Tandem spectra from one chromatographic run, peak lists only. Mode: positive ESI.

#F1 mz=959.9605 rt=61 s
dominant (>50%): m/z 959.966
trace (<5%): m/z 257.976, 290.219, 292.944, 311.021, 354.958, 385.841, 385.915, 393.273, 430.127, 442.780, 489.770, 660.434, 703.591, 733.801, 748.251, 760.754, 764.205, 810.515, 819.145, 889.540, 937.646, 947.257, 947.320, 957.975

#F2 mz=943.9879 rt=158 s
dominant (>50%): m/z 943.993
trace (<5%): m/z 301.174, 654.264, 755.159, 770.672, 773.592, 781.618, 872.051, 941.562

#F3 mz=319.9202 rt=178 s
dominant (>50%): m/z 319.920
major (20-50%): m/z 240.011, 317.926
minor (5-20%): m/z 136.065, 154.851, 160.088, 161.097, 162.972, 172.964, 182.034, 210.987, 220.065, 227.950, 237.992, 239.006, 239.093, 240.999, 241.104, 242.013, 248.999, 253.973, 257.056, 272.083, 294.035, 301.053, 304.896, 306.888, 318.134

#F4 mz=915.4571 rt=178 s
dominant (>50%): m/z 187.126, 243.112, 915.455
major (20-50%): m/z 150.091, 155.960, 166.025, 199.109, 215.118, 216.124, 244.111, 253.156, 365.162, 420.191, 421.191, 422.663, 487.706, 533.207, 565.953, 677.961, 704.040, 789.992, 806.225, 822.001, 897.339, 901.429, 903.473, 912.577, 913.406

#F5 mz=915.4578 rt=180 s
dominant (>50%): m/z 243.114, 420.187, 915.457
major (20-50%): m/z 120.082, 150.090, 199.108, 215.120, 216.121, 309.181, 346.225, 717.366, 901.453, 902.457
minor (5-20%): m/z 128.958, 167.083, 172.909, 251.171, 264.134, 365.178, 421.205, 457.237, 460.173, 503.225, 551.286, 677.961, 703.348, 811.637, 902.569

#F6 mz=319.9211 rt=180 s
dominant (>50%): m/z 317.923, 319.922
major (20-50%): m/z 162.973, 237.994, 239.007
minor (5-20%): m/z 120.054, 136.080, 145.073, 152.038, 153.050, 160.053, 160.087, 184.065, 219.098, 225.984, 233.069, 236.962, 239.084, 240.007, 242.016, 243.015, 254.189, 276.060, 299.700, 302.913, 304.895, 306.896, 310.130

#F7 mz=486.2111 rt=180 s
dominant (>50%): m/z 486.213
minor (5-20%): m/z 135.061, 140.069, 150.094, 211.077, 211.097, 225.842, 232.134, 237.134, 272.000, 277.125, 291.223, 308.135, 323.059, 332.097, 345.212, 362.708, 364.155, 371.703, 377.210, 378.053, 387.657, 419.245, 425.192, 437.660, 470.226, 475.758, 479.782

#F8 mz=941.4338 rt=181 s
dominant (>50%): m/z 941.435
minor (5-20%): m/z 223.111, 245.123, 295.015, 298.152, 309.118, 348.155, 412.673, 420.196, 421.193, 478.201, 564.633, 577.331, 643.318, 674.130, 680.184, 744.340, 746.247, 824.344, 870.445, 881.591, 901.457, 907.449, 920.452, 923.417, 925.404, 938.931, 939.383

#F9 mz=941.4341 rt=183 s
dominant (>50%): m/z 941.437
minor (5-20%): m/z 150.090, 177.029, 216.116, 244.124, 278.157, 366.651, 421.184, 469.226, 486.203, 499.191, 665.288, 687.338, 824.356, 840.390, 919.469, 923.422, 924.418, 937.425, 939.402
trace (<5%): m/z 342.187, 420.134, 469.717, 559.265, 680.216, 743.333, 825.403, 938.451

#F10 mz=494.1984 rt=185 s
dominant (>50%): m/z 494.202
major (20-50%): m/z 150.092, 486.199, 491.705
minor (5-20%): m/z 120.079, 135.066, 151.094, 178.092, 192.026, 229.047, 295.187, 308.102, 308.156, 309.181, 350.029, 354.073, 421.104, 428.716, 485.191, 485.229, 486.689, 487.193, 487.697, 488.678, 489.197, 490.252, 491.217, 492.213

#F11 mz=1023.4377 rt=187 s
dominant (>50%): m/z 977.436, 978.441
major (20-50%): m/z 955.445, 956.453
minor (5-20%): m/z 229.127, 357.407, 375.057, 383.140, 393.155, 417.186, 420.163, 472.223, 478.212, 486.203, 493.219, 495.158, 557.746, 619.270, 935.380, 941.439, 941.544, 942.445, 943.981, 957.477, 976.435, 979.441, 980.438, 982.414

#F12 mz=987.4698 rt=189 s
dominant (>50%): m/z 985.457, 987.470
major (20-50%): m/z 983.446, 984.452
minor (5-20%): m/z 243.106, 269.147, 278.154, 308.125, 366.160, 382.143, 420.201, 479.203, 488.198, 520.171, 536.009, 709.328, 744.324, 826.378, 844.366, 870.669, 938.370, 942.435, 943.444, 944.401, 967.469, 968.483, 971.483, 974.880

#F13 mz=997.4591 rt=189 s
dominant (>50%): m/z 997.465
minor (5-20%): m/z 129.074, 130.062, 243.113, 274.082, 322.147, 389.042, 401.195, 420.191, 446.199, 486.209, 501.213, 536.180, 573.178, 573.272, 589.180, 682.252, 760.385, 824.348, 828.313, 921.479, 938.462, 953.433, 955.437, 956.449, 965.420, 979.455, 995.426

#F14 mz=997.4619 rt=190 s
dominant (>50%): m/z 997.465
minor (5-20%): m/z 469.709, 480.223, 486.708, 525.180, 534.200, 550.725, 664.296, 744.465, 795.097, 837.348, 953.416, 954.422, 955.441, 956.443, 956.609, 957.469, 971.403, 982.601, 989.313
trace (<5%): m/z 243.117, 263.103, 390.094, 407.193, 519.612, 778.432, 940.371, 941.519

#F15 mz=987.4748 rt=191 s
dominant (>50%): m/z 985.463, 987.475
minor (5-20%): m/z 150.089, 243.110, 420.173, 486.208, 711.324, 868.383, 943.453, 944.463, 955.437, 956.461, 970.471, 985.565
trace (<5%): m/z 249.021, 265.092, 348.155, 405.203, 420.408, 474.223, 516.206, 599.223, 711.373, 897.548, 967.356, 968.438, 969.475, 971.462

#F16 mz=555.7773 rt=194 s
dominant (>50%): m/z 150.093, 170.095, 467.235, 467.733, 555.781
major (20-50%): m/z 140.079, 177.061, 213.123, 215.118, 243.116, 251.106, 300.148, 308.127, 362.149, 382.155, 405.668, 408.214, 409.204, 417.206, 453.251, 468.233, 479.194, 484.220, 489.250, 505.206, 511.213, 542.279, 544.774

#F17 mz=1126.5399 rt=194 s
dominant (>50%): m/z 1126.537
major (20-50%): m/z 420.188, 967.448, 1111.545
minor (5-20%): m/z 168.106, 179.079, 187.123, 195.111, 215.119, 241.152, 363.153, 380.207, 408.214, 495.158, 498.237, 504.234, 694.235, 868.433, 869.442, 954.400, 955.442, 957.483, 965.896, 968.480, 979.459, 1030.270, 1110.552, 1112.551

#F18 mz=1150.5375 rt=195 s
dominant (>50%): m/z 1150.542
minor (5-20%): m/z 308.911, 407.181, 496.137, 498.108, 540.590, 737.574, 769.628, 826.888, 846.415, 860.077, 920.139, 945.218, 956.432, 965.438, 966.446, 966.539, 993.465, 993.568, 1017.120, 1079.258, 1100.395, 1133.494, 1135.575
trace (<5%): m/z 1148.552

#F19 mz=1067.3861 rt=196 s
dominant (>50%): m/z 1065.378, 1067.387
minor (5-20%): m/z 150.090, 202.995, 243.117, 244.021, 327.103, 420.185, 434.680, 485.234, 522.252, 525.199, 571.222, 593.265, 602.809, 669.106, 685.156, 731.360, 936.396, 955.433, 972.085, 984.455, 985.456, 1011.105, 1011.959, 1022.421, 1051.387, 1065.801

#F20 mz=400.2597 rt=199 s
dominant (>50%): m/z 400.260
major (20-50%): m/z 170.117
minor (5-20%): m/z 114.125, 135.117, 188.055, 189.059, 205.081, 384.243, 384.743
trace (<5%): m/z 133.059, 138.093, 139.093, 168.065, 241.144, 241.191, 289.162, 292.197, 307.161, 312.138, 314.172, 326.089, 351.998, 368.238, 374.220, 384.173, 396.061

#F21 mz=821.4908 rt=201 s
dominant (>50%): m/z 821.496
minor (5-20%): m/z 177.085, 195.105, 218.153, 230.013, 282.018, 289.151, 373.155, 419.131, 478.197, 510.255, 530.247, 536.212, 552.086, 579.720, 581.943, 584.749, 597.285, 598.254, 664.173, 676.318, 677.872, 696.214, 716.073, 725.001, 751.411, 764.408, 818.344

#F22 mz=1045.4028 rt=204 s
dominant (>50%): m/z 209.127, 254.112, 480.130, 1025.392, 1026.397, 1027.395
major (20-50%): m/z 181.133, 242.015, 244.015, 327.167, 366.071, 389.182, 417.176, 478.130, 1028.397, 1029.397
minor (5-20%): m/z 237.088, 372.191, 401.106, 427.233, 479.136, 481.133, 609.224, 837.318, 840.313, 855.323, 856.329, 857.323

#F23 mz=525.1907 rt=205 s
dominant (>50%): m/z 244.016, 500.203, 514.200
major (20-50%): m/z 143.082, 171.076, 242.018, 364.702, 365.205, 500.701, 513.204, 513.704, 514.698, 515.201
minor (5-20%): m/z 136.111, 153.137, 181.132, 192.103, 237.082, 237.126, 254.112, 259.102, 356.184, 378.701, 379.196, 486.215, 499.206, 499.705, 501.699

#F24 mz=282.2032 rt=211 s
dominant (>50%): m/z 203.104, 282.203
minor (5-20%): m/z 101.004, 111.117, 143.110, 145.095, 184.005, 200.108, 201.043, 204.105, 205.135, 206.141, 221.114, 221.150, 234.073, 240.129, 241.030, 242.026, 248.883, 256.039, 265.255, 280.208
trace (<5%): m/z 166.973, 192.133, 196.964, 205.106, 211.114, 238.014

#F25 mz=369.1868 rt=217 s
dominant (>50%): m/z 369.187
minor (5-20%): m/z 103.054, 129.105, 237.108, 255.117, 269.140, 274.738, 276.937, 350.258, 367.246, 367.276
trace (<5%): m/z 122.053, 123.113, 131.032, 149.056, 179.959, 190.103, 227.917, 233.044, 237.140, 250.786, 258.280, 268.268, 271.174, 293.206, 296.244, 339.057, 355.288

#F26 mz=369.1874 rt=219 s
dominant (>50%): m/z 369.190
minor (5-20%): m/z 129.051, 138.099, 151.148, 161.132, 179.975, 203.103, 205.136, 212.136, 229.123, 239.167, 243.216, 255.121, 268.813, 269.131, 271.134, 281.196, 292.045, 294.025, 294.947, 304.752, 326.017, 327.191, 330.908, 333.237, 336.672, 346.934, 366.712

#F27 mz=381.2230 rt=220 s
dominant (>50%): m/z 381.225
major (20-50%): m/z 379.254
minor (5-20%): m/z 107.966, 135.117, 177.127, 188.930, 237.186, 241.187, 250.187, 259.173, 292.678, 296.168, 306.253, 307.269, 311.221, 330.260, 330.750, 336.818, 338.145, 343.152, 345.934, 352.243, 352.740, 361.245, 370.752, 373.008, 379.048, 379.209

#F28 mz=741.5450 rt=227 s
dominant (>50%): m/z 741.546
minor (5-20%): m/z 159.112, 265.183, 291.199, 449.670, 608.790, 649.213, 713.333
trace (<5%): m/z 121.099, 191.139, 211.042, 232.996, 287.114, 334.939, 379.234, 393.139, 443.165, 456.215, 474.712, 493.193, 507.125, 611.404, 660.085, 723.526

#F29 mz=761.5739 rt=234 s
dominant (>50%): m/z 761.574
major (20-50%): m/z 629.510, 647.519, 683.547, 701.558, 743.561, 744.566
minor (5-20%): m/z 95.085, 119.083, 257.145, 275.198, 322.297, 345.253, 575.478, 576.481, 593.503, 595.433, 611.502, 630.509, 648.534, 665.540, 667.565, 684.543, 685.548, 689.532, 690.529, 707.533, 725.554

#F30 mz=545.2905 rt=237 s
dominant (>50%): m/z 415.158, 545.293
minor (5-20%): m/z 201.035, 226.944, 251.092, 326.909, 345.116, 346.912, 354.193, 404.863, 416.161, 467.756, 480.981, 498.493, 498.983, 500.487, 504.225, 507.494, 526.986, 537.083
trace (<5%): m/z 133.967, 181.037, 230.158, 416.101, 489.979, 510.010, 519.009, 538.236

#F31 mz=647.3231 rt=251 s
dominant (>50%): m/z 647.325
minor (5-20%): m/z 181.117, 201.117, 214.188, 215.098, 216.920, 226.944, 242.020, 277.139, 282.971, 303.156, 340.660, 379.204, 386.110, 414.187, 415.237, 489.871, 508.332, 522.293, 523.093, 524.218, 525.103, 532.040, 558.313, 571.164, 604.313, 604.579, 629.266

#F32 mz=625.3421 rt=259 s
dominant (>50%): m/z 625.345
minor (5-20%): m/z 252.232, 597.348, 607.333
trace (<5%): m/z 222.222, 262.214, 263.197, 310.235, 321.256, 328.115, 335.222, 346.124, 403.141, 413.135, 431.137, 432.147, 521.285, 561.336, 562.314, 572.285, 579.338, 580.335, 581.320, 589.316, 590.317, 598.349, 608.336, 609.338

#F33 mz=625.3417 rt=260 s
dominant (>50%): m/z 625.340
major (20-50%): m/z 597.352, 607.332
minor (5-20%): m/z 121.068, 151.045, 161.094, 213.100, 222.226, 223.220, 242.072, 245.193, 250.216, 252.232, 310.230, 312.244, 335.214, 337.118, 337.227, 341.266, 344.110, 395.119, 475.802, 493.057, 589.315, 603.430, 608.342, 609.287, 618.325

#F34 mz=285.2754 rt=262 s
dominant (>50%): m/z 106.086
major (20-50%): m/z 227.202, 270.241
minor (5-20%): m/z 154.183, 158.120, 183.178, 197.090, 204.920, 206.070, 228.205, 267.271, 270.269

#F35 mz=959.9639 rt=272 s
dominant (>50%): m/z 959.964
minor (5-20%): m/z 132.988, 269.963, 310.237, 311.245, 346.082, 436.087, 490.818, 529.271, 542.285, 559.264, 675.107, 689.753, 711.755, 790.059, 795.445, 810.429, 836.853, 848.872, 852.273, 855.821, 858.315, 870.328, 884.223, 886.064, 912.451, 915.652, 958.002

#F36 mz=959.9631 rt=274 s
dominant (>50%): m/z 959.969
minor (5-20%): m/z 107.968, 169.117, 223.060, 294.124, 294.161, 310.237, 367.269, 393.174, 400.211, 418.056, 568.328, 609.891, 702.424, 752.109, 760.830, 803.927, 829.322, 835.673, 842.124, 846.942, 868.967, 879.896, 892.849, 911.099, 913.936, 917.673, 957.989

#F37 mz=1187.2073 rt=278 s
dominant (>50%): m/z 266.209
minor (5-20%): m/z 174.023, 267.209, 313.173, 677.861, 704.795, 750.751, 781.713, 807.746, 943.998, 944.949, 946.038, 959.048, 989.013, 1011.833, 1059.679

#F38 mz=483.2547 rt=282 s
dominant (>50%): m/z 483.256
minor (5-20%): m/z 121.064, 155.108, 175.955, 197.061, 213.926, 229.045, 247.102, 251.120, 255.119, 257.123, 264.739, 269.128, 321.137, 330.890, 344.137, 371.136, 373.231, 374.259, 399.156, 421.816, 423.236, 431.771, 432.967, 437.689, 437.901, 449.278, 481.242

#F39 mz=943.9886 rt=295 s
dominant (>50%): m/z 943.989
major (20-50%): m/z 940.496
minor (5-20%): m/z 107.966, 155.967, 301.211, 352.256, 449.978, 493.941, 494.149, 577.279, 677.819, 728.397, 741.368, 791.106, 799.446, 836.311, 847.903, 854.209, 857.493, 860.433, 864.320, 879.760, 884.667, 886.343, 939.485, 940.578
trace (<5%): m/z 649.309, 818.524

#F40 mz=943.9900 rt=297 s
dominant (>50%): m/z 943.992
minor (5-20%): m/z 242.925, 405.295, 483.758, 624.721, 688.802, 719.421, 754.447, 792.337, 829.974, 842.666, 843.071, 854.668, 855.243, 856.520, 871.220, 876.793, 900.191, 930.181, 939.507, 940.507
trace (<5%): m/z 215.127, 463.067, 585.090, 649.294, 702.318, 846.478, 930.667

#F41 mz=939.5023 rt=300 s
dominant (>50%): m/z 939.503
minor (5-20%): m/z 107.966, 226.951, 232.170, 386.173, 387.935, 442.888, 569.120, 571.207, 630.055, 672.348, 719.368, 747.302, 790.109, 809.545, 814.241, 820.404, 835.183, 838.817, 849.213, 861.899, 865.224, 866.217, 868.995, 876.887, 883.731, 888.341, 896.975

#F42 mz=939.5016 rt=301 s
dominant (>50%): m/z 939.503
minor (5-20%): m/z 133.988, 135.054, 243.111, 323.252, 343.129, 390.924, 419.893, 502.220, 677.203, 683.448, 718.978, 723.115, 731.645, 758.355, 766.450, 774.251, 821.653, 834.792, 836.046, 843.799, 844.545, 844.649, 870.316, 872.973, 886.260, 895.869, 935.847

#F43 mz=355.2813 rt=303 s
dominant (>50%): m/z 355.282
major (20-50%): m/z 220.928
minor (5-20%): m/z 81.093, 140.144, 181.039, 196.029, 212.194, 240.903, 242.884, 243.201, 245.154, 273.134, 277.135, 277.202, 279.190, 280.235, 288.924, 312.859, 314.153, 322.058, 325.862, 331.303, 353.171

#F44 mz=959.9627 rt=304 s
dominant (>50%): m/z 959.967
minor (5-20%): m/z 135.058, 354.182, 549.843, 724.925, 848.819, 882.892
trace (<5%): m/z 477.092, 566.820, 646.948, 666.395, 678.327, 698.000, 728.864, 819.486, 820.250, 820.301, 820.963, 824.245, 871.379, 873.407, 876.681, 890.781, 913.579, 917.924, 921.092, 940.584, 957.975

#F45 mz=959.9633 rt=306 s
dominant (>50%): m/z 959.963
minor (5-20%): m/z 235.130, 291.162, 302.172, 327.968, 343.137, 498.596, 530.095, 582.829, 612.903, 661.759, 726.910, 730.289, 817.305, 827.007, 857.522, 872.725, 883.453, 910.335, 916.937
trace (<5%): m/z 957.961

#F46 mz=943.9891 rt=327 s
dominant (>50%): m/z 943.992
minor (5-20%): m/z 167.106, 328.840, 353.104, 550.337, 630.310, 716.653, 719.058, 738.308, 789.359, 863.296, 939.492, 941.514
trace (<5%): m/z 343.144, 437.351, 477.222, 549.175, 631.740, 683.380, 721.644, 789.639, 854.011, 863.015, 864.770, 867.939, 881.703, 901.385, 923.733

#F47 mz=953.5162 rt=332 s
dominant (>50%): m/z 953.520
trace (<5%): m/z 173.105, 219.027, 315.194, 333.175, 341.219, 395.130, 507.242, 507.296, 507.780, 554.149, 564.318, 565.338, 632.300, 636.265, 673.427, 680.397, 696.379, 752.780, 808.611, 828.341, 842.990, 858.647, 876.981, 888.779, 907.875, 908.978, 912.907

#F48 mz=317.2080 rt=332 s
dominant (>50%): m/z 317.208
major (20-50%): m/z 299.199, 315.195
minor (5-20%): m/z 64.904, 122.128, 151.109, 162.139, 165.128, 172.979, 187.117, 206.192, 209.135, 213.132, 234.024, 238.161, 251.234, 260.145, 268.141, 290.931, 299.249
trace (<5%): m/z 145.059, 169.028, 189.119, 241.024, 273.927, 300.204

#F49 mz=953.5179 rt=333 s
dominant (>50%): m/z 953.522
trace (<5%): m/z 101.013, 168.067, 195.113, 225.116, 289.175, 377.164, 384.192, 397.198, 421.788, 457.244, 466.058, 480.877, 507.262, 564.323, 635.356, 640.394, 655.364, 674.869, 721.393, 722.404, 777.566, 819.463, 838.062, 853.470, 856.689, 860.999, 907.965

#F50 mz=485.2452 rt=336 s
dominant (>50%): m/z 485.247
minor (5-20%): m/z 360.171, 369.177, 369.683, 417.245
trace (<5%): m/z 216.255, 257.234, 266.129, 267.128, 270.096, 271.117, 273.762, 299.129, 319.653, 325.663, 328.155, 347.173, 357.154, 360.672, 371.191, 412.703, 417.734, 424.235, 426.205, 438.234, 449.134, 465.125, 471.072

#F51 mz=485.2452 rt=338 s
dominant (>50%): m/z 485.245
minor (5-20%): m/z 266.128, 360.174, 369.180, 369.681, 413.223
trace (<5%): m/z 152.062, 243.086, 246.139, 254.135, 257.121, 278.120, 280.100, 326.153, 327.160, 328.150, 328.660, 356.677, 357.151, 360.667, 362.110, 363.198, 412.720, 417.734, 426.205, 440.190, 454.783, 458.197

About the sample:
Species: Cyanobacteria
MS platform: maXis
Study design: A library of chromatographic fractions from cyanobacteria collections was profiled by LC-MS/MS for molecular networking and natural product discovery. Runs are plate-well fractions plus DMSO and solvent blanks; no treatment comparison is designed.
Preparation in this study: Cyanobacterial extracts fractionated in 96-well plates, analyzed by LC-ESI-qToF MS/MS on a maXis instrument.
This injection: method: LC-ESI-qToF MS/MS, maXis
Data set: Cyanobacteria
Accession: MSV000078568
